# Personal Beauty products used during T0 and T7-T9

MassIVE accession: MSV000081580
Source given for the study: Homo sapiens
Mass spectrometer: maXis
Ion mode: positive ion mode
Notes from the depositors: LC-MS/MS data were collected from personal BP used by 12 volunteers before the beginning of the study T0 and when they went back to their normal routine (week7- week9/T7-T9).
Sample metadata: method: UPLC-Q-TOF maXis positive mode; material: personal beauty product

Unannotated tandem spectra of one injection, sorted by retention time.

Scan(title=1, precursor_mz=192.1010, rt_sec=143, m_z=[192.101,165.161,109.060,122.044,131.974,167.979,149.975,147.121,168.200], height=[1.000,0.173,0.164,0.154,0.148,0.142,0.139,0.120,0.111])

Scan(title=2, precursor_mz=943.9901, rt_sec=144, m_z=[943.993,475.968,410.800,764.832,398.083,476.966,861.632,736.974,672.942,663.292,723.934,839.819,557.013,898.335,832.191,929.023,883.075,702.032], height=[1.000,0.286,0.277,0.268,0.225,0.207,0.207,0.197,0.193,0.188,0.178,0.178,0.174,0.160,0.155,0.103,0.089,0.080])

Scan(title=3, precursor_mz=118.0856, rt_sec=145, m_z=[118.085,82.012], height=[1.000,0.273])

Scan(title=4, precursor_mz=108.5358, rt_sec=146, m_z=[87.006,96.010,89.960,100.102], height=[1.000,1.000,0.693,0.532])

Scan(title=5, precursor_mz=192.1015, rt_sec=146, m_z=[192.100,183.039,168.048,149.956,168.109,132.983,167.970,127.033,108.002], height=[1.000,0.147,0.145,0.135,0.122,0.114,0.107,0.036,0.029])

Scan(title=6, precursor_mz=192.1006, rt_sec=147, m_z=[192.100,103.040,170.972,131.981,167.973,152.039,169.970,87.045,162.061,175.170], height=[1.000,0.191,0.188,0.182,0.172,0.138,0.122,0.116,0.056,0.041])

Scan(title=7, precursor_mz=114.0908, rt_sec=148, m_z=[114.089,104.002,101.526], height=[1.000,0.631,0.459])

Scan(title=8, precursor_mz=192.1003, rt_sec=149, m_z=[192.102,167.955,172.980,134.054,129.977], height=[1.000,0.192,0.168,0.154,0.136])

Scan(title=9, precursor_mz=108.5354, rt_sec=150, m_z=[87.008,98.015,98.859], height=[1.000,0.802,0.148])

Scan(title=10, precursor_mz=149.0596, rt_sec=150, m_z=[149.061,114.040,129.954,132.002], height=[1.000,0.969,0.615,0.600])

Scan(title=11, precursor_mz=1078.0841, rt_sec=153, m_z=[157.085,158.087,835.578,156.989,154.106,444.145,578.987,695.966,815.921,723.661,835.118,1022.952,551.061,728.944,711.704,1005.989,612.715,615.346], height=[1.000,0.156,0.153,0.150,0.142,0.130,0.118,0.118,0.112,0.109,0.109,0.106,0.100,0.100,0.094,0.094,0.089,0.089])

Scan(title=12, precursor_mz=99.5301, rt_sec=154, m_z=[88.021,89.018], height=[1.000,0.957])

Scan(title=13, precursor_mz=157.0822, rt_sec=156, m_z=[157.081,139.983,91.959], height=[1.000,0.337,0.288])

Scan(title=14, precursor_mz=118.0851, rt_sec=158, m_z=[118.085,107.517,112.975,99.295], height=[1.000,0.161,0.153,0.041])

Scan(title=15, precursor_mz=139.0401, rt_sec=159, m_z=[79.024,115.025,116.966,120.043,121.025,114.968,102.971,120.979,121.966], height=[1.000,0.946,0.863,0.836,0.781,0.671,0.657,0.603,0.521])

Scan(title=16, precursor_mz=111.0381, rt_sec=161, m_z=[90.005,99.011,97.029,88.021], height=[1.000,1.000,0.963,0.753])

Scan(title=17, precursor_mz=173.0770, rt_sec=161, m_z=[82.021,148.978,81.069,110.007,155.109,157.086,128.019], height=[1.000,1.000,0.841,0.635,0.619,0.444,0.413])

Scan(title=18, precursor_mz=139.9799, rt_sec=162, m_z=[139.981,116.965,84.962,134.976,103.972,82.024], height=[1.000,0.488,0.447,0.302,0.271,0.251])

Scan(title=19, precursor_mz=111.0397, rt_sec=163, m_z=[99.011,87.002,109.021,98.017,88.021,90.008], height=[1.000,0.588,0.511,0.496,0.420,0.344])

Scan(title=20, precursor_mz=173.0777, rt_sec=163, m_z=[173.080,146.076,169.083,132.002,97.063,155.114], height=[1.000,0.371,0.365,0.346,0.340,0.340])

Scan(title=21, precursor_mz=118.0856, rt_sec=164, m_z=[118.086,104.526], height=[1.000,0.209])

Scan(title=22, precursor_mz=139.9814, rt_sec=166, m_z=[139.983,97.061,115.974,126.953,116.963,122.015,121.969,118.002], height=[1.000,0.595,0.535,0.466,0.396,0.379,0.259,0.147])

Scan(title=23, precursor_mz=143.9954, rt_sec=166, m_z=[143.996,84.961,120.017,126.950], height=[1.000,0.661,0.579,0.289])

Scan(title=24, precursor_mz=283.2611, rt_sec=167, m_z=[265.247,85.103,99.113,111.085,270.960,128.163,157.121,248.245,225.261,266.255,267.261,262.138,264.112,229.045,141.128,230.097], height=[1.000,0.658,0.631,0.604,0.585,0.577,0.567,0.549,0.514,0.496,0.496,0.469,0.441,0.432,0.333,0.108])

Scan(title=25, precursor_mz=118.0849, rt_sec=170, m_z=[118.086,107.519,113.962], height=[1.000,0.238,0.192])

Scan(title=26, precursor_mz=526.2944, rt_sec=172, m_z=[526.295,213.040,381.086,203.070,364.873,315.002,467.049,87.043,516.205,364.072,524.235,417.163,523.298,456.519,337.101,421.058,458.538,171.035], height=[1.000,0.345,0.231,0.227,0.227,0.212,0.201,0.193,0.193,0.178,0.136,0.129,0.117,0.110,0.106,0.098,0.091,0.061])

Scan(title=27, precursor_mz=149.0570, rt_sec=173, m_z=[103.056,116.937,149.059,88.075,127.029,132.002], height=[1.000,0.803,0.737,0.579,0.250,0.171])

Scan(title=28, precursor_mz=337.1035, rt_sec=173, m_z=[337.102,322.109,329.180,231.020,318.686,133.085,319.286,248.913,89.060,159.904,152.096,321.310,90.976,291.123,253.086,296.131,195.054,309.134], height=[1.000,0.286,0.262,0.238,0.234,0.210,0.206,0.198,0.194,0.194,0.190,0.187,0.179,0.179,0.175,0.175,0.171,0.159])

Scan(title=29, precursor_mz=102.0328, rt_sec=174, m_z=[88.022,97.028,79.017,96.961,89.020,84.960], height=[1.000,0.597,0.351,0.237,0.198,0.166])

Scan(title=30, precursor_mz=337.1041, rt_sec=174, m_z=[337.103,319.282,188.096,210.111,321.310,275.158,116.998,298.908,265.169,303.999,291.126,274.861,303.182,292.121,322.130,240.150], height=[1.000,0.539,0.406,0.372,0.322,0.311,0.289,0.289,0.250,0.244,0.222,0.217,0.217,0.211,0.172,0.128])

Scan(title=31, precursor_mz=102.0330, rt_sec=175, m_z=[97.027,88.021,84.961,89.022,90.980,97.047,97.119], height=[1.000,0.931,0.363,0.344,0.137,0.062,0.050])

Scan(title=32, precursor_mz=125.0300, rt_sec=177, m_z=[101.007,81.013,96.053,125.031,84.960,113.034,106.945,103.062,107.068,93.089], height=[1.000,0.945,0.945,0.778,0.750,0.708,0.667,0.598,0.473,0.445])

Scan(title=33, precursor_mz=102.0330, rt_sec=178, m_z=[88.023,79.016,97.032,96.996], height=[1.000,0.849,0.409,0.365])

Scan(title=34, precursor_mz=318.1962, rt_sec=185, m_z=[89.058,151.065,177.105,80.050,221.130,269.042,90.070,260.015,195.029,251.063,292.995,190.964,278.031,268.886,282.090], height=[1.000,0.629,0.629,0.612,0.517,0.517,0.500,0.483,0.474,0.379,0.336,0.293,0.241,0.216,0.216])

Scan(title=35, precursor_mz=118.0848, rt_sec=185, m_z=[118.086,111.843,94.085], height=[1.000,0.253,0.217])

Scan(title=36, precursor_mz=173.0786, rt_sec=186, m_z=[173.075,154.123,115.094,131.970,149.013,151.986,148.974,168.022,167.947,150.017,155.077,131.014,130.946], height=[1.000,0.459,0.412,0.412,0.378,0.324,0.297,0.284,0.250,0.236,0.236,0.081,0.041])

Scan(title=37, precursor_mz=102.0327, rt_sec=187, m_z=[91.031,88.022,79.018,87.926], height=[1.000,0.914,0.628,0.086])

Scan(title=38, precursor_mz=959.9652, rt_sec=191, m_z=[959.958,678.008,107.967,655.039,251.116,955.636,861.527,755.148,916.866,900.237,185.089,259.118,892.137,233.092,728.004,510.309,732.060,661.818], height=[1.000,0.363,0.332,0.326,0.295,0.295,0.290,0.263,0.258,0.247,0.242,0.232,0.232,0.216,0.216,0.211,0.205,0.184])

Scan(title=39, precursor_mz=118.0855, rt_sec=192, m_z=[118.086], height=[1.000])

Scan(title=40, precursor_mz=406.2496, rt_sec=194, m_z=[221.137,267.843,155.102,199.121,133.084,386.241,220.026,134.088,233.040,234.125,261.932,404.131,181.071,395.224,177.107,231.005,89.056], height=[1.000,0.761,0.658,0.632,0.479,0.470,0.427,0.402,0.402,0.342,0.325,0.325,0.316,0.299,0.265,0.256,0.248])

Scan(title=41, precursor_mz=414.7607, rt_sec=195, m_z=[89.057,133.086,174.072,232.130,406.246,406.340,235.102,221.142,327.221,356.105,95.052,359.206,207.130,355.134,353.196,398.230,350.954,403.101], height=[1.000,0.928,0.672,0.608,0.608,0.544,0.520,0.488,0.456,0.440,0.416,0.400,0.392,0.392,0.384,0.384,0.376,0.376])

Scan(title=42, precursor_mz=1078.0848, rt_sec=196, m_z=[157.085,347.173,129.056,337.097,943.983,151.097,406.068,674.186,944.075,86.913,111.031,127.036,407.006,545.234,157.049,259.108,474.672,657.968], height=[1.000,0.171,0.166,0.163,0.161,0.125,0.122,0.122,0.122,0.120,0.117,0.115,0.110,0.107,0.105,0.105,0.105,0.102])

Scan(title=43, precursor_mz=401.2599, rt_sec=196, m_z=[133.081,395.731,392.747,177.112,254.142,221.138,206.910,384.738,219.118,218.107,265.159,164.100,384.245,166.095,283.170,103.076,199.123,210.122], height=[1.000,0.688,0.594,0.523,0.482,0.477,0.459,0.441,0.406,0.388,0.388,0.382,0.376,0.371,0.365,0.341,0.341,0.335])

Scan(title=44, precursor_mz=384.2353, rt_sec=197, m_z=[177.109,133.086,89.057,331.209,146.093,155.099,326.092,177.129,221.133,199.126,359.244,176.895,195.124,124.077,155.117,179.123,228.916,285.184], height=[1.000,0.518,0.483,0.326,0.322,0.322,0.313,0.304,0.296,0.291,0.278,0.265,0.257,0.252,0.252,0.252,0.230,0.226])

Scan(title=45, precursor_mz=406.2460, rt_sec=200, m_z=[177.110,133.083,199.123,226.160,406.252,80.052,221.140,237.146,97.063,146.093,89.057,134.091,283.173,371.227,388.162,339.225,167.059,378.173], height=[1.000,0.690,0.554,0.333,0.329,0.319,0.310,0.310,0.296,0.296,0.291,0.258,0.258,0.244,0.244,0.239,0.221,0.216])

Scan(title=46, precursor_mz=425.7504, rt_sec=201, m_z=[89.059,133.082,243.157,144.072,397.052,166.095,425.746,359.206,407.250,124.077,407.736,417.741,221.145,417.240,254.147,384.037,177.099,276.161], height=[1.000,1.000,0.891,0.761,0.707,0.663,0.652,0.642,0.642,0.631,0.631,0.620,0.609,0.609,0.598,0.576,0.565,0.565])

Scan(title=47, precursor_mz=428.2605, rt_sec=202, m_z=[133.085,177.106,221.136,243.150,89.058,80.054,421.772,120.078,246.922,135.966,117.090,102.067,155.099,219.130,124.081,142.091,190.110,240.014], height=[1.000,0.865,0.752,0.681,0.646,0.638,0.560,0.553,0.553,0.496,0.489,0.482,0.447,0.447,0.440,0.433,0.397,0.390])

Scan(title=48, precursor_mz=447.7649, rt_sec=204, m_z=[133.087,436.773,177.114,428.761,134.095,439.263,391.184,429.265,102.069,89.058,124.080,438.299,309.186,314.202,440.249,293.067,221.133,240.091], height=[1.000,0.685,0.624,0.537,0.510,0.497,0.429,0.416,0.409,0.396,0.396,0.389,0.383,0.383,0.383,0.376,0.369,0.369])

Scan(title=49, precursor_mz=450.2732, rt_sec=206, m_z=[89.058,177.113,199.142,133.086,221.142,212.130,124.075,269.045,155.099,265.179,217.130,397.243,131.070,348.990,87.044,283.176,240.156,330.783], height=[1.000,0.840,0.384,0.319,0.319,0.284,0.280,0.267,0.259,0.254,0.241,0.237,0.220,0.216,0.211,0.211,0.203,0.203])

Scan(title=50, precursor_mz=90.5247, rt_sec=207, m_z=[88.024,84.963], height=[1.000,0.367])

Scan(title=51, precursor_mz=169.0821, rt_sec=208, m_z=[169.084,93.031,153.122,141.095,151.097,146.033,153.014], height=[1.000,0.524,0.508,0.468,0.468,0.333,0.119])

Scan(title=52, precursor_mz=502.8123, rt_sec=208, m_z=[133.087,221.139,195.126,373.141,378.196,177.106,231.041,87.039,300.964,89.060,299.142,259.128,217.081,395.944,138.997,309.130,232.967,452.023], height=[1.000,0.669,0.620,0.529,0.529,0.504,0.496,0.471,0.413,0.380,0.380,0.372,0.364,0.339,0.331,0.331,0.298,0.298])

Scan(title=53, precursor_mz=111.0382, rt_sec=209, m_z=[99.011,100.030,105.017,111.041,99.951,99.095], height=[1.000,0.807,0.427,0.427,0.400,0.186])

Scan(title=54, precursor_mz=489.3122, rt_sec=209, m_z=[133.085,483.279,481.291,254.137,472.300,450.258,461.246,404.079,406.244,279.176,177.144,454.079,210.118,340.203,187.004,208.075,298.173,368.234], height=[1.000,0.646,0.549,0.500,0.486,0.479,0.479,0.472,0.472,0.417,0.396,0.396,0.389,0.375,0.368,0.368,0.368,0.368])

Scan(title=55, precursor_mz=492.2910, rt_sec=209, m_z=[133.082,483.786,89.057,483.269,232.143,155.099,477.048,199.112,481.304,243.152,481.802,95.083,210.119,221.137,287.023,313.209,79.110,188.098], height=[1.000,0.874,0.796,0.757,0.718,0.708,0.689,0.680,0.660,0.631,0.602,0.592,0.592,0.583,0.583,0.573,0.553,0.543])

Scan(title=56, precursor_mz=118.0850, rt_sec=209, m_z=[118.086,76.367,86.811,80.210], height=[1.000,0.234,0.198,0.050])

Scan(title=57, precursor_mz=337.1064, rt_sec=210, m_z=[337.103,284.935,257.141,275.155,277.110,128.959,249.189,277.153,189.046,292.101,301.064], height=[1.000,0.288,0.260,0.247,0.228,0.219,0.201,0.201,0.192,0.183,0.183])

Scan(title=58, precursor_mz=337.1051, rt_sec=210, m_z=[337.103,125.060,101.062,205.021,223.053,277.154,313.202,153.086,320.292,292.274,205.047,274.868,316.199,254.289,278.901,319.158,235.993,295.085], height=[1.000,0.365,0.312,0.312,0.302,0.297,0.297,0.292,0.276,0.260,0.250,0.240,0.234,0.224,0.219,0.214,0.208,0.198])

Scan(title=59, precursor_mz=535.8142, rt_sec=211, m_z=[527.301,221.137,265.163,89.078,144.072,483.276,199.115,133.085,533.328,524.832,535.811,527.824,399.068,533.273,89.060,178.113,431.831,188.107], height=[1.000,0.667,0.638,0.628,0.571,0.562,0.543,0.524,0.514,0.505,0.505,0.495,0.476,0.467,0.457,0.457,0.448,0.438])

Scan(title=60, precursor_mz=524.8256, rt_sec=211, m_z=[243.147,516.341,188.101,89.058,95.046,498.487,433.957,476.289,166.087,523.271,503.064,513.787,133.086,240.116,523.301,255.149,410.736,505.100], height=[1.000,0.544,0.507,0.500,0.471,0.456,0.419,0.412,0.404,0.397,0.390,0.382,0.375,0.375,0.368,0.346,0.346,0.346])

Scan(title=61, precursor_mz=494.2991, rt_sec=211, m_z=[177.114,89.059,133.084,243.154,102.067,219.124,155.094,199.121,89.078,398.052,265.160,221.131,300.902,283.170,161.116,253.118,295.187,168.107], height=[1.000,0.898,0.702,0.291,0.276,0.269,0.265,0.251,0.233,0.225,0.211,0.196,0.193,0.189,0.185,0.185,0.185,0.182])

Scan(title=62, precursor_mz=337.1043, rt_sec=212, m_z=[291.123,313.237,232.022,335.180,134.091,151.097,319.281,335.217,314.096,257.151,285.170], height=[1.000,1.000,0.982,0.911,0.804,0.804,0.786,0.786,0.661,0.643,0.286])

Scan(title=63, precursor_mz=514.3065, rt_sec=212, m_z=[133.082,177.108,89.061,505.802,111.073,243.150,168.107,188.101,399.982,466.268,220.834,244.150,131.067,223.148,265.163,344.094,232.128,430.060], height=[1.000,0.681,0.668,0.434,0.416,0.398,0.392,0.385,0.385,0.367,0.355,0.355,0.349,0.349,0.349,0.319,0.301,0.295])

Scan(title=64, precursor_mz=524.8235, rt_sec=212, m_z=[133.086,166.085,276.153,232.131,131.074,465.037,177.113,516.797,90.064,352.931,89.063,117.090,221.134,485.001,371.212,502.739,87.041,219.095], height=[1.000,0.497,0.435,0.428,0.410,0.397,0.391,0.391,0.373,0.373,0.354,0.348,0.348,0.348,0.329,0.317,0.304,0.304])

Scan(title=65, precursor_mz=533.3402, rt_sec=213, m_z=[133.086,527.301,533.343,525.330,177.112,276.158,89.060,524.822,177.137,435.202,516.810,523.784,527.825,155.094,131.071,241.140,295.693,239.149], height=[1.000,0.979,0.683,0.661,0.629,0.608,0.582,0.534,0.428,0.381,0.370,0.370,0.370,0.365,0.360,0.354,0.349,0.339])

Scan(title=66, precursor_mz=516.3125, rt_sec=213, m_z=[133.083,102.064,168.107,177.114,89.060,124.091,186.120,243.149,265.172,155.094,134.092,157.014,462.788,457.181,380.880,320.174,417.813,179.943], height=[1.000,0.498,0.436,0.395,0.387,0.263,0.263,0.221,0.214,0.204,0.201,0.187,0.183,0.173,0.166,0.159,0.159,0.149])

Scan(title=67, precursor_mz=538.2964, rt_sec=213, m_z=[133.084,538.292,535.812,210.115,188.102,527.302,177.113,89.058,287.175,535.888,124.079,303.127,276.151,435.245,265.156,529.730,375.252,115.959], height=[1.000,0.908,0.725,0.688,0.633,0.555,0.514,0.504,0.482,0.381,0.335,0.321,0.312,0.307,0.303,0.303,0.298,0.284])

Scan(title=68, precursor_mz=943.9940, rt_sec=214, m_z=[943.991,125.031,131.071,852.756,906.081,259.118,531.186,608.324,393.176,614.636,532.612,515.284,715.497,598.333,294.164,434.827,658.080,706.279], height=[1.000,0.218,0.192,0.179,0.171,0.161,0.158,0.156,0.151,0.130,0.127,0.120,0.117,0.104,0.101,0.101,0.101,0.096])

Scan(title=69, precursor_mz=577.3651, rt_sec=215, m_z=[568.853,577.358,394.170,449.773,89.058,287.148,344.245,321.214,439.757,327.214,146.091,240.122,254.144,560.863,134.088,303.151,295.696,314.043], height=[1.000,0.966,0.661,0.585,0.576,0.542,0.542,0.517,0.508,0.475,0.458,0.449,0.407,0.407,0.347,0.347,0.339,0.339])

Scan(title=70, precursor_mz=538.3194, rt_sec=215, m_z=[199.121,133.086,221.137,243.152,102.065,177.110,210.114,155.102,175.092,89.060,312.948,267.178,329.029,142.946,507.493,516.806,177.130,239.153], height=[1.000,0.835,0.601,0.463,0.420,0.420,0.367,0.362,0.356,0.351,0.346,0.319,0.319,0.309,0.292,0.282,0.277,0.266])

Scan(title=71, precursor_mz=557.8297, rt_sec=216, m_z=[221.135,133.086,549.826,102.065,117.092,243.157,452.831,123.041,131.963,111.071,535.985,555.351,89.060,222.142,549.310,208.144,547.840,199.122], height=[1.000,0.953,0.698,0.537,0.537,0.497,0.483,0.470,0.436,0.429,0.429,0.409,0.383,0.383,0.383,0.376,0.376,0.369])

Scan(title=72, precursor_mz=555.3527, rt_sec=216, m_z=[549.320,546.843,196.083,232.125,133.084,117.090,441.276,547.337,489.957,443.212,254.163,547.837,548.339,177.112,231.120,222.142,221.139,133.964], height=[1.000,0.737,0.719,0.623,0.588,0.570,0.570,0.570,0.553,0.544,0.518,0.509,0.500,0.491,0.482,0.474,0.438,0.430])

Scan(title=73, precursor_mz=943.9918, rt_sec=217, m_z=[943.997,937.637,417.497,801.145,574.105,357.923,522.108,626.239,249.145,549.262,882.923,338.940,727.223,660.092,619.694,885.613,495.243,805.174], height=[1.000,0.295,0.260,0.220,0.173,0.169,0.169,0.169,0.165,0.157,0.154,0.150,0.150,0.138,0.134,0.134,0.130,0.130])

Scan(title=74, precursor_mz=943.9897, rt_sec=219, m_z=[943.985,606.101,154.051,826.347,654.902,477.075,813.896,291.062,337.109,627.060,855.744,511.240,754.166,871.941,642.860,683.001,662.321,383.189], height=[1.000,0.218,0.214,0.195,0.184,0.173,0.173,0.169,0.158,0.154,0.154,0.150,0.150,0.143,0.139,0.139,0.135,0.132])
